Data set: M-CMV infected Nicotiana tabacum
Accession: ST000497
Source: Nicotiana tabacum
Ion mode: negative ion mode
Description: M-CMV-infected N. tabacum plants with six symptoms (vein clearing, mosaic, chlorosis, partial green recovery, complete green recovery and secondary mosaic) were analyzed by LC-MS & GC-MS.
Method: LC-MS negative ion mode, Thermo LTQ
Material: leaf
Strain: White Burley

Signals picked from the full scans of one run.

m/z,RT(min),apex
301.1,4.78,8.5e2
666.8,4.78,8.2e2
366.8,4.78,7.6e2
887.3,4.78,7.4e2
608.4,4.78,1.1e3
278.5,4.78,7.9e2
905.2,4.78,7.2e2
160.3,4.79,3.9e3
289.1,4.79,1.4e3
707.7,4.79,1.2e3
697.0,4.79,1.1e3
685.4,4.79,9.2e2
709.4,4.80,1.8e3
526.5,4.80,1.8e3
315.2,4.80,1.6e3
313.1,4.80,1.5e3
561.4,4.80,1.5e3
596.4,4.80,9.5e2
632.4,4.80,8.6e2
849.7,4.80,8.1e2
673.2,4.81,5.8e3
423.2,4.81,3.7e3
482.8,4.81,2.6e3
548.9,4.81,1.6e3
265.3,4.81,1.2e3
835.2,4.81,9.5e2
676.1,4.81,7.7e2
222.5,4.82,1.9e3
631.7,4.82,1.1e3
525.6,4.82,9.3e2
543.3,4.82,8.0e2
669.6,4.82,1.9e3
659.0,4.82,8.7e2
635.2,4.82,8.2e2
546.9,4.82,7.3e2
575.3,4.83,2.8e3
512.7,4.83,9.4e2
553.1,4.83,9.3e2
571.5,4.83,8.3e2
348.7,4.83,8.2e2
567.7,4.83,7.7e2
891.4,4.83,7.2e2
371.0,4.84,2.4e3
307.2,4.84,2.0e3
365.5,4.84,1.1e3
818.6,4.84,1.0e3
819.4,4.84,8.4e2
367.1,4.84,8.3e2
387.4,4.84,7.2e2
383.3,4.85,2.4e3
671.3,4.85,2.1e3
228.3,4.85,1.8e3
319.4,4.85,1.8e3
280.5,4.85,1.2e3
617.3,4.85,1.1e3
692.4,4.85,9.3e2
354.3,4.85,8.7e2
684.5,4.85,7.3e2
469.4,4.85,7.2e2
286.3,4.85,7.2e2
499.3,4.86,2.4e3
387.1,4.86,1.8e3
811.5,4.86,9.5e2
224.2,4.86,8.1e2
645.4,4.86,2.8e3
372.9,4.86,2.3e3
264.5,4.86,2.0e3
473.2,4.86,1.1e3
388.4,4.86,1.0e3
708.5,4.86,9.6e2
682.2,4.86,7.5e2
681.2,4.87,1.1e3
701.5,4.87,7.8e2
706.4,4.87,7.7e2
584.3,4.87,7.7e2
386.5,4.87,7.5e2
521.4,4.88,5.6e3
489.2,4.88,1.2e3
863.0,4.88,1.1e3
220.3,4.88,1.1e3
672.5,4.88,1.0e3
659.3,4.88,9.8e2
504.5,4.88,9.6e2
968.6,4.88,8.3e2
745.3,4.88,7.4e2
505.3,4.89,6.0e3
619.5,4.89,3.2e3
588.8,4.89,2.8e3
789.4,4.89,1.1e3
688.2,4.89,9.5e2
425.0,4.90,4.5e3
372.4,4.90,2.4e3
376.2,4.90,1.4e3
582.4,4.90,9.2e2
625.4,4.90,8.8e2
676.4,4.90,8.1e2
325.2,4.90,4.7e3
380.1,4.90,2.3e3
382.2,4.90,2.2e3
413.3,4.90,1.2e3
